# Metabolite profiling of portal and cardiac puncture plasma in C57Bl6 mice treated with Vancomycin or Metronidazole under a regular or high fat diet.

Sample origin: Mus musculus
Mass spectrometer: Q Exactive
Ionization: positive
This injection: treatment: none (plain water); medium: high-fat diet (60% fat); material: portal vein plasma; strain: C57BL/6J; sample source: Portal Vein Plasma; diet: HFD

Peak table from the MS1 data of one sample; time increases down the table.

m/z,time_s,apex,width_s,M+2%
319.108,379,4.1e5,2,-
149.999,379,3.9e5,1,-
158.026,380,9.4e5,17,-
216.084,380,7.4e5,17,-
331.121,380,3.3e5,2,-
354.135,380,3.2e5,4,-
230.063,380,2.5e5,8,-
144.981,380,8.0e5,5,-
574.062,380,6.4e5,2,-
608.084,380,4.8e5,2,-
554.714,380,4.4e5,3,-
173.164,380,1.2e6,3,-
388.130,380,3.3e5,2,-
135.101,380,3.1e5,4,-
257.093,380,2.8e5,2,-
240.179,380,2.2e5,3,-
130.158,381,7.3e5,5,-
151.096,381,5.7e5,11,-
438.295,381,3.4e5,2,-
605.919,381,3.1e5,3,-
457.311,381,2.4e5,1,-
196.153,381,2.3e5,3,-
574.396,381,2.2e5,2,-
87.055,381,2.2e5,2,-
169.985,381,6.9e5,3,-
101.070,381,6.0e5,5,-
100.111,381,3.1e5,4,-
139.122,381,2.9e5,8,-
608.419,381,2.6e5,3,-
199.041,381,2.2e5,2,-
100.075,381,2.2e5,2,-
81.017,381,1.4e6,5,-
195.122,381,9.2e5,15,-
589.398,381,3.1e5,2,-
771.517,381,2.4e5,2,-
141.065,381,2.0e5,2,-
476.303,381,1.6e6,4,-
365.103,381,1.1e6,6,-
146.979,381,5.0e5,6,-
325.110,381,4.7e5,7,-
132.101,381,4.6e5,3,-
141.000,381,3.4e5,7,-
670.299,381,2.8e5,1,-
143.154,381,2.7e5,9,-
641.772,381,2.3e5,4,-
166.085,381,2.1e5,2,-
720.485,381,2.1e5,2,-
423.268,382,1.7e6,3,-
145.169,382,3.6e5,2,-
204.024,382,2.8e5,3,-
458.311,382,2.0e5,3,-
360.147,382,1.3e6,7,-
80.024,382,8.0e5,12,-
349.119,382,7.8e5,2,-
554.380,382,4.8e5,2,-
122.096,382,4.3e5,7,-
589.071,382,2.3e5,3,-
349.047,382,2.2e5,1,-
526.290,382,1.5e6,3,-
83.060,382,5.0e5,4,-
607.750,382,3.2e5,3,-
207.112,382,2.7e5,3,-
500.271,382,2.1e5,2,-
202.036,382,4.2e5,3,-
282.077,382,3.8e5,4,-
391.281,382,2.4e5,2,-
77.038,383,2.3e5,3,-
123.091,383,2.0e5,2,-
528.111,383,1.9e5,3,-
255.078,383,9.6e5,3,-
265.080,383,4.3e5,3,-
455.331,383,3.1e5,3,-
643.445,383,2.3e5,2,-
173.070,383,1.9e5,2,-
191.081,383,6.6e5,3,-
204.032,383,4.5e5,3,-
318.074,383,2.5e5,2,-
116.106,383,2.3e5,2,-
427.074,383,2.2e5,2,-
716.092,383,2.1e5,2,-
173.200,383,2.0e5,2,-
175.086,383,2.0e6,3,-
221.090,383,1.7e6,2,-
560.324,383,1.3e6,6,-
167.015,383,5.2e5,4,-
472.187,383,4.3e5,2,-
504.304,383,3.6e5,2,-
102.102,383,2.7e5,3,-
80.020,383,2.6e5,8,-
501.011,383,2.5e5,2,-
667.627,383,1.9e5,3,-
677.634,383,1.9e5,3,-
296.093,384,1.9e6,2,-
544.166,384,1.5e6,5,-
281.111,384,4.8e5,3,-
588.402,384,3.2e5,4,-
555.049,384,2.3e5,3,-
205.047,384,9.4e5,1,-
394.182,384,2.0e5,4,-
626.121,384,7.2e5,3,-
565.279,384,4.0e5,4,-
561.327,384,3.9e5,5,-
501.346,384,2.7e5,1,-
514.610,384,2.2e5,3,-
425.078,385,2.2e6,4,-
711.492,385,2.9e5,1,-
121.064,385,1.1e6,3,-
138.090,385,4.0e5,5,-
480.306,385,2.5e6,3,-
103.053,385,3.8e5,2,-
615.130,385,2.2e5,3,-
128.081,385,3.9e5,2,-
258.190,385,3.6e5,2,-
220.062,385,2.9e5,3,-
244.225,385,2.5e5,2,-
704.484,385,2.3e5,3,-
193.096,386,4.6e5,3,-
684.805,386,1.9e5,2,-
246.015,386,1.0e6,6,-
205.096,386,4.0e5,2,-
308.192,386,2.7e5,3,-
173.077,386,2.6e5,3,-
653.420,386,2.6e5,2,-
624.100,386,2.1e5,2,-
658.122,386,3.8e5,1,-
217.103,386,3.3e5,6,-
622.424,386,2.7e5,3,-
589.072,386,2.3e5,2,-
264.050,387,1.5e6,3,6
272.231,387,6.8e5,3,-
316.138,387,6.0e5,3,-
711.266,387,4.6e5,2,-
144.981,387,4.6e5,2,-
492.213,387,3.5e5,3,-
535.034,387,3.3e5,4,-
657.115,387,2.3e5,2,-
114.091,387,1.9e5,9,-
569.056,387,3.6e5,5,-
479.293,387,1.1e6,3,-
205.047,387,6.5e5,7,-
500.271,387,3.6e5,3,-
385.376,387,2.9e5,2,-
441.279,388,9.0e5,2,-
603.078,388,3.1e5,2,-
641.278,388,2.8e5,1,-
569.390,388,2.8e5,6,-
786.458,388,2.3e5,2,-
476.271,388,5.3e5,3,-
121.083,388,3.5e5,1,-
204.061,388,2.7e5,3,-
443.294,388,2.6e6,4,-
762.459,388,5.6e5,2,-
90.274,388,2.2e5,2,-
639.331,389,2.4e6,3,8
77.293,389,7.9e5,3,-
163.132,389,7.4e5,17,-
264.193,389,2.1e5,3,-
617.349,389,2.2e6,3,11
603.412,389,2.5e5,2,-
206.054,389,3.4e5,2,-
718.828,389,2.3e5,3,-
353.142,389,1.0e6,5,-
160.004,389,2.1e5,2,-
690.469,389,2.1e5,2,-
661.313,390,4.5e5,3,-
90.275,390,4.0e5,2,-
665.459,390,3.0e5,2,-
757.449,390,2.4e5,1,-
160.006,390,2.2e5,6,-
683.293,390,2.2e5,2,-
86.096,390,2.4e5,2,-
198.184,390,4.8e5,18,-
214.655,390,4.1e5,1,-
535.034,390,2.3e5,2,-
395.186,390,2.6e5,5,-
367.267,391,3.5e5,5,-
272.206,391,1.5e6,5,-
171.148,391,9.2e5,5,-
106.823,391,5.8e5,6,-
156.137,391,2.2e5,2,-
100.111,391,1.8e6,3,-
394.182,391,1.6e6,6,-
214.154,391,1.0e6,5,-
156.101,391,8.2e5,6,-
128.106,391,7.5e5,5,-
254.196,391,3.1e5,4,-
146.153,391,3.0e5,3,-
114.065,392,1.7e6,1,-
396.179,392,6.3e5,5,-
427.260,392,4.6e5,2,-
365.114,392,4.2e5,3,-
90.976,392,4.0e5,4,-
204.035,392,3.1e5,4,-
171.185,392,3.0e5,5,-
218.047,392,2.2e5,3,-
682.301,392,2.1e5,1,-
300.199,392,2.3e5,3,-
102.127,392,4.1e5,6,-
83.060,392,3.6e5,13,-
173.077,392,2.2e5,3,-
399.305,393,1.8e6,3,-
101.070,393,6.9e5,5,-
236.185,393,2.2e5,3,-
167.153,393,3.1e5,5,-
655.618,393,2.1e5,2,-
158.153,393,2.1e5,3,-
200.073,393,5.7e5,3,-
201.068,394,7.7e5,3,-
473.208,394,2.5e5,2,-
104.061,394,2.2e5,4,-
282.227,394,2.1e5,3,-
136.047,394,1.4e6,3,-
790.566,394,1.5e6,3,-
160.132,394,2.9e5,2,-
520.330,395,8.6e5,4,4
467.240,395,4.8e5,2,-
790.603,395,4.4e5,3,11
227.124,395,9.9e5,2,-
376.164,395,9.0e5,3,-
489.222,395,6.1e5,3,-
729.337,395,2.1e5,2,-
604.350,395,7.0e5,5,-
115.063,395,3.3e5,3,-
411.305,395,2.8e5,3,-
766.567,396,2.0e6,3,-
130.097,396,2.2e5,4,-
415.300,396,8.7e5,3,-
173.070,396,8.2e5,3,-
115.069,396,7.6e5,1,-
86.948,397,6.3e5,1,-
89.617,397,1.9e5,2,-
794.597,397,2.0e6,4,-
86.949,397,1.4e6,1,-
74.096,397,1.0e6,3,-
427.386,397,2.4e5,3,-
87.060,398,1.2e6,1,-
794.560,398,2.8e5,4,-
796.576,398,2.4e6,3,-
792.582,398,1.1e6,3,-
795.601,398,1.1e6,4,-
796.612,398,9.5e5,4,13
159.091,399,5.2e5,3,-
87.173,399,3.7e5,1,-
227.077,399,2.1e5,3,-
87.062,399,2.7e6,1,-
87.172,399,3.8e5,4,-
146.059,399,2.0e5,2,-
87.061,399,2.8e6,3,-
87.060,399,2.2e6,3,-
195.638,399,4.2e5,3,-
792.544,399,2.9e5,2,-
428.370,400,6.3e5,3,-
778.531,400,3.2e5,4,-
234.068,400,1.3e6,3,-
768.546,400,4.2e5,3,-
742.569,400,6.1e5,3,-
798.589,400,5.1e5,5,-
87.508,401,2.5e6,3,-
426.355,401,1.1e6,3,-
87.508,401,2.5e6,2,-
87.174,401,1.9e6,3,-
301.119,401,1.2e6,3,-
87.172,401,1.1e6,3,-
754.530,401,4.7e5,4,-
196.897,401,2.3e5,3,-
771.599,401,1.9e5,3,-
196.646,402,6.3e5,3,-
787.519,402,6.0e5,3,-
87.619,402,5.3e5,3,-
84.282,402,1.2e6,1,-
87.622,403,4.6e5,3,-
84.505,403,3.8e5,1,-
755.533,403,2.5e5,4,-
302.123,403,2.1e5,4,-
84.506,403,1.0e6,2,-
770.561,403,8.3e5,4,-
791.622,403,4.8e5,9,-
84.617,403,4.3e5,5,-
117.065,403,3.4e5,3,-
209.091,403,3.3e5,2,-
87.733,403,2.3e5,3,-
759.622,403,8.2e5,4,-
184.072,404,1.4e6,12,-
118.064,404,2.1e5,3,-
84.618,404,8.0e5,1,-
84.059,404,2.3e5,4,-
424.339,404,4.5e5,3,-
189.639,404,8.2e5,4,-
759.657,404,3.7e5,4,-
759.473,404,2.8e5,3,-
84.507,405,1.9e6,3,-
178.133,405,7.9e5,4,-
74.096,405,1.3e6,6,-
270.216,405,4.6e5,3,-
774.628,405,2.4e5,6,-
744.547,405,1.8e6,3,-
744.584,405,1.4e6,3,-
189.889,405,3.0e5,5,-
769.552,405,2.7e5,3,-
760.501,405,2.7e5,3,-
160.004,405,2.0e5,6,-
746.562,406,1.2e6,3,-
425.284,406,5.8e5,3,-
84.507,406,1.9e6,2,-
400.339,406,1.7e6,3,-
781.045,406,1.9e5,2,-
730.532,407,2.5e6,3,-
774.557,407,2.6e5,7,-
81.393,407,2.5e5,3,-
247.069,407,2.3e5,9,-
81.615,407,7.6e5,2,-
748.576,407,7.4e5,3,9
718.568,407,5.1e5,3,-
84.731,407,2.7e5,3,-
776.607,407,2.3e5,1,-
81.617,407,1.2e6,3,-
564.355,407,7.8e5,3,-
81.728,407,4.6e5,2,-
398.323,407,2.7e5,3,-
81.727,407,2.7e5,3,-
166.085,408,3.0e6,1,-
234.097,408,5.2e5,3,-
206.091,408,5.1e5,3,-
228.073,408,2.3e5,4,-
720.547,408,5.5e5,3,-
232.081,408,2.5e5,3,-
369.283,408,3.8e5,3,-
706.532,409,1.7e6,3,11
720.583,409,1.3e6,4,12
648.375,409,1.1e6,4,11
167.089,409,3.0e6,1,-
128.130,409,8.4e5,1,-
176.070,409,3.6e5,5,-
88.075,409,3.5e5,3,-
371.324,409,3.4e5,3,-
406.188,409,3.4e5,2,-
347.140,409,1.6e6,3,5
301.282,409,3.5e5,4,-
272.206,409,1.2e6,3,-
193.096,409,9.6e5,4,-
252.180,410,3.1e5,4,-
653.330,410,2.6e5,4,-
204.057,410,2.3e5,5,-
191.080,410,9.7e5,5,-
369.121,410,5.7e5,3,-
213.062,410,5.0e5,4,-
140.999,410,2.6e5,10,-
393.306,410,2.2e5,3,-
144.981,410,6.2e5,5,64
204.040,411,3.5e5,5,-
221.091,411,3.4e5,4,-
167.083,411,3.2e5,3,-
167.153,411,2.6e5,11,-
190.085,411,2.5e5,3,-
103.053,411,2.3e5,3,-
135.101,411,2.3e5,11,-
149.059,411,6.8e5,3,-
204.038,411,2.7e5,7,-
210.049,411,1.9e6,3,-
131.048,411,4.5e5,3,-
776.573,411,2.0e5,4,29
127.124,411,1.1e6,2,-
80.024,412,3.1e5,35,-
188.067,412,2.1e5,3,-
157.109,412,2.1e5,3,-
218.099,412,1.1e6,3,-
130.158,412,1.2e6,4,-
370.292,412,3.3e5,3,-
102.127,413,7.3e5,7,-
88.112,413,4.7e5,3,-
372.308,413,4.0e5,3,-
171.184,413,3.4e5,12,-
204.058,413,2.2e5,7,-
128.081,413,1.0e6,1,-
101.070,413,9.1e5,6,-
427.300,414,5.2e5,14,-
151.096,414,3.3e5,12,-
81.017,414,6.4e5,16,-
124.086,414,3.7e5,10,-
130.097,415,9.5e5,3,-
173.077,415,4.7e5,5,-
83.060,415,3.9e5,5,-
286.221,415,1.0e6,3,-
226.950,415,3.6e5,5,-
128.081,415,2.4e6,1,5
204.038,415,2.3e5,5,-
132.101,415,2.3e5,6,-
72.080,416,6.8e5,1,-
347.296,416,6.7e5,3,-
158.153,416,4.2e5,3,-
258.190,416,2.2e5,3,-
155.010,416,6.9e5,3,-
274.095,417,2.3e5,2,-
74.060,418,2.9e5,4,-
235.159,418,2.4e5,4,-
365.276,418,5.9e5,5,-
154.122,418,5.1e5,3,-
118.064,418,2.4e5,2,-
429.097,418,2.3e5,2,-
136.075,418,2.0e6,4,-
